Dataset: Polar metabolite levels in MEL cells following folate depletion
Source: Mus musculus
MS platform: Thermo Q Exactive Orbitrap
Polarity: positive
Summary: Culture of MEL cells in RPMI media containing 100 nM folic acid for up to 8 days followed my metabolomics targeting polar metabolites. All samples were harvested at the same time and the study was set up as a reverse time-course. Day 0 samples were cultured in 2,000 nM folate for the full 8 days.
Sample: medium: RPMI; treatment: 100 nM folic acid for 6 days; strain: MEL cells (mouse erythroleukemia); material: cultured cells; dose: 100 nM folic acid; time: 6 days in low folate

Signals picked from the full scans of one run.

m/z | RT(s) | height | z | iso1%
745.592 | 292 | 7.9e4 | - | -
129.109 | 292 | 7.6e4 | - | -
201.087 | 292 | 7.1e4 | - | -
794.603 | 292 | 6.9e4 | - | -
527.435 | 292 | 6.6e4 | - | -
176.050 | 292 | 6.3e4 | - | -
772.584 | 292 | 6.3e4 | - | -
354.227 | 292 | 5.7e4 | - | -
297.169 | 292 | 5.6e4 | - | -
718.538 | 292 | 5.5e4 | - | -
254.211 | 292 | 5.5e4 | - | -
114.111 | 293 | 2.5e5 | - | -
140.079 | 293 | 2.5e5 | - | -
229.199 | 293 | 2.3e5 | - | -
230.158 | 293 | 2.1e5 | - | -
158.090 | 293 | 1.9e5 | - | -
420.201 | 293 | 1.1e5 | - | -
814.687 | 293 | 1.0e5 | - | -
780.551 | 293 | 9.4e4 | - | -
98.096 | 293 | 8.9e4 | - | -
188.068 | 293 | 7.8e4 | - | -
305.171 | 293 | 7.6e4 | - | -
253.979 | 293 | 7.5e4 | - | -
503.420 | 293 | 6.9e4 | - | -
550.628 | 293 | 6.2e4 | - | -
326.196 | 293 | 5.8e4 | - | -
274.165 | 293 | 5.4e4 | - | -
275.232 | 293 | 5.3e4 | - | -
275.258 | 293 | 5.1e4 | - | -
409.183 | 294 | 1.7e5 | - | -
128.101 | 295 | 7.6e5 | - | -
143.082 | 295 | 5.2e5 | - | -
210.050 | 295 | 3.4e5 | - | -
169.084 | 295 | 2.2e5 | - | -
246.099 | 295 | 2.2e5 | - | -
174.107 | 295 | 1.3e5 | - | -
118.065 | 295 | 1.1e5 | - | -
740.521 | 295 | 9.6e4 | - | -
400.305 | 295 | 9.0e4 | - | -
310.310 | 295 | 8.9e4 | - | -
404.218 | 295 | 8.8e4 | 1 | 9
306.300 | 295 | 8.2e4 | - | -
371.326 | 295 | 7.3e4 | - | -
336.311 | 295 | 7.1e4 | - | -
343.295 | 295 | 7.0e4 | - | -
411.178 | 295 | 6.6e4 | - | -
754.536 | 295 | 6.6e4 | - | -
144.066 | 295 | 6.6e4 | - | -
142.086 | 295 | 6.5e4 | - | -
414.245 | 295 | 6.2e4 | - | -
318.300 | 295 | 5.9e4 | - | -
284.205 | 295 | 5.9e4 | - | -
325.220 | 295 | 5.8e4 | - | -
107.049 | 295 | 5.8e4 | - | -
268.103 | 295 | 5.8e4 | - | -
328.248 | 295 | 5.5e4 | - | -
295.154 | 295 | 5.4e4 | - | -
544.457 | 295 | 5.4e4 | - | -
111.081 | 296 | 3.7e5 | - | -
220.077 | 296 | 3.2e5 | - | -
149.060 | 296 | 3.1e5 | - | -
103.054 | 296 | 2.3e5 | - | -
186.149 | 296 | 1.3e5 | - | -
173.110 | 296 | 1.2e5 | - | -
220.107 | 296 | 1.1e5 | - | -
202.035 | 296 | 9.6e4 | - | -
166.029 | 296 | 9.3e4 | - | -
360.311 | 296 | 7.2e4 | - | -
276.195 | 298 | 5.4e5 | 1 | 26
125.071 | 298 | 3.3e5 | - | -
214.180 | 298 | 3.2e5 | - | -
176.106 | 298 | 2.8e5 | - | -
166.094 | 298 | 2.8e5 | - | -
178.118 | 298 | 1.9e5 | - | -
167.083 | 298 | 1.8e5 | - | -
335.192 | 298 | 1.3e5 | - | -
122.071 | 298 | 1.1e5 | - | -
97.991 | 298 | 1.1e5 | - | -
241.059 | 298 | 1.1e5 | - | -
774.598 | 298 | 1.0e5 | - | -
416.050 | 298 | 8.4e4 | - | -
298.347 | 298 | 7.8e4 | - | -
359.204 | 298 | 7.6e4 | - | -
416.373 | 298 | 7.4e4 | - | -
342.227 | 298 | 7.2e4 | - | -
211.169 | 298 | 7.0e4 | - | -
339.180 | 298 | 6.8e4 | - | -
447.346 | 298 | 6.2e4 | - | -
372.274 | 298 | 6.0e4 | - | -
294.154 | 298 | 5.9e4 | - | -
360.180 | 298 | 5.3e4 | - | -
326.378 | 298 | 5.1e4 | - | -
272.149 | 298 | 5.1e4 | - | -
166.079 | 299 | 2.4e5 | - | -
206.066 | 299 | 6.3e4 | - | -
256.227 | 299 | 6.0e4 | - | -
299.054 | 299 | 6.0e4 | - | -
160.181 | 299 | 5.1e4 | - | -
254.125 | 301 | 5.2e5 | - | -
125.082 | 301 | 1.6e5 | - | -
189.087 | 301 | 9.0e4 | - | -
344.315 | 301 | 7.9e4 | - | -
155.118 | 301 | 7.6e4 | - | -
184.097 | 301 | 6.9e4 | - | -
465.377 | 301 | 5.2e4 | - | -
112.087 | 302 | 7.6e5 | - | -
140.082 | 302 | 6.8e5 | - | -
234.077 | 302 | 4.9e5 | - | -
151.097 | 302 | 3.6e5 | - | -
166.097 | 302 | 3.1e5 | - | -
165.114 | 302 | 2.7e5 | - | -
270.119 | 302 | 2.3e5 | - | -
207.124 | 302 | 2.1e5 | - | -
647.458 | 302 | 1.8e5 | - | -
127.087 | 302 | 1.7e5 | - | -
269.135 | 302 | 1.5e5 | - | -
298.096 | 302 | 1.5e5 | - | -
261.121 | 302 | 1.0e5 | - | -
91.743 | 302 | 1.0e5 | - | -
228.123 | 302 | 9.9e4 | - | -
291.157 | 302 | 9.8e4 | - | -
227.103 | 302 | 9.6e4 | - | -
344.243 | 302 | 8.2e4 | - | -
172.097 | 302 | 7.9e4 | - | -
203.183 | 302 | 6.8e4 | - | -
278.171 | 302 | 6.6e4 | - | -
789.616 | 302 | 6.5e4 | - | -
257.222 | 302 | 6.4e4 | - | -
125.107 | 302 | 6.3e4 | - | -
286.140 | 302 | 6.1e4 | - | -
193.159 | 302 | 6.1e4 | - | -
276.144 | 302 | 6.1e4 | - | -
811.667 | 302 | 6.0e4 | - | -
336.105 | 302 | 5.9e4 | - | -
190.126 | 302 | 5.4e4 | - | -
124.087 | 303 | 6.4e5 | - | -
85.076 | 303 | 2.5e5 | - | -
189.073 | 303 | 8.0e4 | - | -
768.587 | 305 | 6.5e4 | - | -
257.150 | 305 | 5.5e4 | - | -
274.201 | 305 | 5.4e4 | - | -
272.138 | 305 | 5.1e4 | - | -
253.117 | 305 | 3.3e5 | - | -
149.013 | 306 | 9.1e4 | - | -
766.536 | 306 | 8.3e4 | - | -
747.571 | 306 | 6.7e4 | - | -
740.521 | 306 | 6.4e4 | - | -
768.550 | 306 | 5.4e4 | - | -
155.056 | 308 | 1.5e5 | - | -
153.051 | 308 | 6.8e4 | - | -
236.164 | 308 | 6.5e4 | - | -
205.086 | 308 | 5.2e4 | - | -
201.087 | 309 | 6.6e4 | - | -
212.149 | 311 | 1.0e5 | - | -
180.102 | 311 | 6.7e4 | - | -
168.065 | 311 | 5.5e4 | - | -
280.162 | 311 | 5.2e4 | - | -
159.168 | 312 | 6.7e4 | - | -
190.126 | 312 | 6.0e4 | - | -
193.134 | 312 | 5.6e4 | - | -
139.098 | 314 | 5.3e5 | - | -
250.079 | 314 | 1.1e5 | - | -
127.123 | 314 | 1.0e5 | - | -
125.107 | 314 | 7.0e4 | - | -
257.153 | 314 | 7.0e4 | - | -
206.066 | 314 | 6.4e4 | - | -
383.399 | 315 | 7.7e5 | 1 | 28
96.081 | 315 | 1.7e5 | - | -
83.060 | 315 | 8.5e4 | - | -
238.180 | 315 | 6.4e4 | - | -
236.164 | 315 | 6.1e4 | - | -
172.152 | 315 | 5.4e4 | - | -
455.188 | 317 | 2.8e5 | - | -
120.102 | 317 | 1.3e5 | - | -
155.107 | 317 | 8.3e4 | - | -
425.930 | 317 | 6.0e4 | - | -
160.181 | 317 | 5.3e4 | - | -
187.120 | 318 | 2.0e5 | - | -
212.164 | 318 | 1.0e5 | - | -
143.040 | 318 | 7.1e4 | - | -
156.138 | 318 | 6.1e4 | - | -
182.104 | 319 | 1.3e5 | - | -
211.200 | 319 | 9.2e4 | - | -
140.082 | 321 | 5.5e4 | - | -
136.022 | 321 | 5.5e4 | - | -
132.097 | 322 | 1.2e5 | - | -
158.137 | 322 | 8.4e4 | - | -
170.118 | 322 | 6.5e4 | - | -
550.629 | 322 | 5.9e4 | - | -
411.178 | 322 | 5.2e4 | - | -
246.133 | 324 | 6.7e4 | - | -
200.128 | 324 | 6.5e4 | - | -
211.169 | 324 | 6.4e4 | - | -
214.099 | 324 | 5.8e4 | - | -
200.092 | 324 | 5.7e4 | - | -
288.217 | 324 | 5.7e4 | - | -
179.067 | 324 | 5.5e4 | - | -
355.368 | 324 | 5.3e4 | - | -
173.092 | 325 | 2.7e5 | - | -
158.118 | 325 | 1.0e5 | - | -
308.117 | 325 | 9.2e4 | - | -
234.144 | 325 | 7.6e4 | - | -
250.051 | 327 | 1.2e5 | - | -
139.112 | 327 | 1.0e5 | - | -
175.119 | 327 | 1.0e5 | - | -
164.044 | 327 | 9.8e4 | - | -
184.133 | 327 | 8.8e4 | - | -
809.586 | 327 | 6.2e4 | - | -
295.154 | 327 | 6.0e4 | - | -
279.093 | 327 | 5.6e4 | - | -
185.092 | 328 | 7.4e4 | - | -
268.140 | 328 | 7.3e4 | - | -
257.152 | 328 | 6.8e4 | - | -
144.102 | 328 | 6.6e4 | - | -
172.152 | 328 | 5.4e4 | - | -
258.108 | 328 | 7.3e4 | - | -
132.096 | 330 | 2.5e5 | - | -
273.157 | 330 | 1.2e5 | - | -
770.604 | 330 | 1.1e5 | - | -
216.058 | 330 | 9.9e4 | - | -
212.091 | 330 | 9.9e4 | - | -
132.109 | 330 | 9.4e4 | - | -
261.121 | 330 | 9.3e4 | - | -
129.066 | 330 | 8.2e4 | - | -
570.457 | 330 | 6.9e4 | - | -
288.113 | 330 | 6.8e4 | - | -
205.086 | 330 | 6.8e4 | - | -
129.139 | 330 | 6.5e4 | - | -
314.269 | 330 | 6.0e4 | - | -
342.169 | 330 | 5.8e4 | - | -
329.142 | 330 | 5.3e4 | - | -
290.123 | 330 | 5.3e4 | - | -
84.508 | 330 | 5.3e4 | - | -
269.211 | 330 | 8.2e4 | - | -
469.436 | 331 | 1.7e5 | 1 | 35
313.175 | 331 | 1.1e5 | - | -
308.091 | 331 | 9.3e4 | - | -
768.588 | 331 | 8.4e4 | - | -
132.142 | 331 | 8.1e4 | - | -
193.095 | 331 | 7.7e4 | - | -
745.593 | 331 | 7.5e4 | - | -
112.076 | 331 | 5.9e4 | - | -
133.133 | 331 | 5.8e4 | - | -
266.091 | 331 | 5.7e4 | - | -
434.334 | 331 | 5.3e4 | - | -
87.100 | 333 | 4.2e5 | - | -
176.066 | 333 | 3.6e5 | - | -
209.092 | 333 | 2.8e5 | - | -
111.055 | 333 | 8.0e4 | - | -
391.219 | 333 | 7.9e4 | - | -
730.537 | 333 | 7.5e4 | - | -
273.997 | 333 | 5.3e4 | - | -
306.181 | 333 | 5.2e4 | - | -
243.170 | 334 | 4.2e5 | 1 | 15
133.099 | 334 | 1.1e5 | - | -
330.059 | 334 | 1.1e5 | - | -
141.123 | 334 | 9.6e4 | - | -
772.583 | 334 | 8.8e4 | - | -
148.025 | 334 | 8.7e4 | - | -
692.557 | 334 | 7.4e4 | - | -
127.087 | 334 | 6.7e4 | - | -
614.483 | 334 | 6.3e4 | - | -
155.118 | 334 | 6.1e4 | - | -
167.154 | 335 | 4.0e5 | - | -
370.233 | 335 | 2.4e5 | - | -
252.102 | 335 | 1.7e5 | - | -
648.462 | 335 | 1.0e5 | - | -
166.097 | 335 | 1.0e5 | - | -
570.457 | 335 | 9.0e4 | - | -
789.617 | 335 | 8.5e4 | - | -
719.577 | 335 | 8.3e4 | - | -
143.081 | 335 | 7.2e4 | - | -
429.279 | 335 | 6.8e4 | - | -
794.603 | 335 | 6.3e4 | - | -
373.242 | 335 | 6.1e4 | - | -
721.592 | 335 | 5.7e4 | - | -
374.105 | 335 | 5.5e4 | - | -
399.346 | 335 | 5.4e4 | - | -
221.092 | 337 | 2.2e5 | - | -
174.998 | 337 | 1.8e5 | - | -
134.106 | 337 | 1.5e5 | - | -
281.086 | 337 | 1.4e5 | - | -
236.124 | 337 | 1.4e5 | - | -
138.122 | 337 | 1.4e5 | - | -
98.096 | 337 | 1.0e5 | - | -
241.093 | 337 | 8.7e4 | - | -
814.630 | 337 | 7.4e4 | - | -
550.628 | 337 | 6.8e4 | - | -
227.103 | 337 | 6.7e4 | - | -
183.083 | 337 | 6.4e4 | - | -
266.091 | 337 | 6.3e4 | - | -
397.182 | 337 | 5.8e4 | - | -
272.138 | 337 | 5.4e4 | - | -
748.613 | 338 | 6.7e4 | - | -
162.068 | 338 | 6.6e4 | - | -
211.169 | 338 | 6.0e4 | - | -
372.154 | 338 | 5.4e4 | - | -
156.102 | 338 | 5.3e4 | - | -
259.982 | 338 | 5.3e4 | - | -
190.107 | 340 | 5.0e5 | 1 | 10
142.123 | 340 | 9.0e4 | - | -
290.134 | 340 | 8.1e4 | - | -
246.133 | 340 | 7.8e4 | - | -
203.183 | 340 | 7.6e4 | - | -
201.087 | 340 | 7.1e4 | - | -
308.185 | 340 | 6.0e4 | - | -
242.175 | 340 | 5.8e4 | - | -
281.174 | 340 | 5.7e4 | - | -
195.088 | 340 | 5.7e4 | - | -
114.055 | 341 | 2.2e5 | - | -
183.149 | 341 | 1.6e5 | - | -
158.137 | 341 | 8.1e4 | - | -
86.060 | 341 | 7.7e4 | - | -
163.133 | 341 | 7.3e4 | - | -
143.040 | 341 | 6.8e4 | - | -
246.170 | 341 | 5.1e4 | - | -
182.165 | 343 | 7.6e5 | - | -
162.068 | 343 | 1.2e5 | - | -
339.180 | 343 | 5.9e4 | - | -
206.066 | 343 | 5.4e4 | - | -
168.158 | 343 | 5.2e4 | - | -
384.403 | 344 | 2.1e5 | 1 | 16
144.138 | 344 | 1.6e5 | - | -
128.045 | 344 | 1.2e5 | - | -
149.013 | 344 | 9.7e4 | - | -
328.223 | 344 | 8.7e4 | - | -
133.133 | 344 | 6.8e4 | - | -
274.201 | 344 | 6.3e4 | - | -
298.346 | 344 | 6.0e4 | - | -
205.126 | 345 | 2.0e5 | - | -
88.051 | 345 | 1.4e5 | - | -
117.139 | 345 | 6.6e4 | - | -
76.076 | 345 | 5.8e4 | - | -
162.069 | 347 | 1.9e5 | - | -
100.112 | 347 | 8.2e4 | - | -
143.082 | 347 | 5.9e4 | - | -
344.163 | 349 | 1.6e5 | - | -
131.053 | 350 | 8.0e4 | - | -
138.055 | 350 | 7.3e4 | - | -
156.138 | 350 | 5.7e4 | - | -
234.097 | 351 | 6.3e5 | - | -
143.056 | 351 | 1.1e5 | - | -
157.170 | 351 | 7.9e4 | - | -
129.066 | 351 | 6.3e4 | - | -
210.196 | 353 | 6.5e5 | - | -
297.165 | 353 | 2.9e5 | - | -
274.090 | 353 | 1.6e5 | - | -
783.571 | 353 | 7.3e4 | - | -
125.107 | 353 | 7.0e4 | - | -
101.071 | 353 | 6.6e4 | - | -
256.227 | 353 | 6.2e4 | - | -
169.134 | 353 | 5.8e4 | - | -
180.102 | 353 | 5.3e4 | - | -
211.169 | 353 | 5.2e4 | - | -
162.069 | 354 | 2.8e5 | - | -
252.108 | 354 | 1.6e5 | - | -
132.097 | 354 | 1.6e5 | - | -
206.040 | 354 | 1.4e5 | - | -
91.743 | 354 | 8.3e4 | - | -
129.139 | 354 | 7.8e4 | - | -
134.032 | 354 | 7.7e4 | - | -
300.120 | 354 | 7.2e4 | - | -
141.066 | 354 | 5.8e4 | - | -
126.054 | 356 | 3.3e5 | - | -
184.058 | 356 | 2.8e5 | - | -
168.138 | 356 | 1.5e5 | - | -
113.048 | 356 | 9.0e4 | - | -
257.153 | 356 | 8.6e4 | - | -
286.201 | 356 | 5.7e4 | - | -
168.090 | 356 | 5.5e4 | - | -
447.347 | 356 | 5.5e4 | - | -
260.185 | 356 | 5.4e4 | - | -
193.159 | 356 | 5.3e4 | - | -
164.080 | 357 | 3.4e5 | - | -
128.059 | 357 | 1.5e5 | - | -
198.112 | 357 | 9.9e4 | - | -
200.032 | 357 | 7.5e4 | - | -
162.021 | 357 | 7.1e4 | - | -
159.169 | 357 | 7.0e4 | - | -
160.181 | 357 | 6.6e4 | - | -
359.290 | 357 | 5.7e4 | - | -
163.133 | 357 | 5.3e4 | - | -
273.119 | 358 | 1.6e5 | - | -
132.107 | 358 | 1.6e5 | - | -
238.105 | 358 | 1.2e5 | - | -
115.061 | 358 | 1.2e5 | - | -
117.074 | 358 | 8.6e4 | - | -
134.109 | 358 | 7.4e4 | - | -
230.175 | 358 | 6.2e4 | - | -
228.142 | 358 | 5.5e4 | - | -
383.202 | 359 | 6.3e4 | - | -
162.083 | 360 | 2.1e5 | - | -
469.436 | 360 | 1.6e5 | - | -
183.169 | 360 | 1.1e5 | - | -
133.134 | 360 | 7.6e4 | - | -
141.123 | 360 | 6.5e4 | - | -
288.217 | 360 | 5.6e4 | - | -
139.113 | 361 | 1.3e5 | - | -
252.102 | 361 | 1.3e5 | - | -
138.122 | 361 | 1.0e5 | - | -
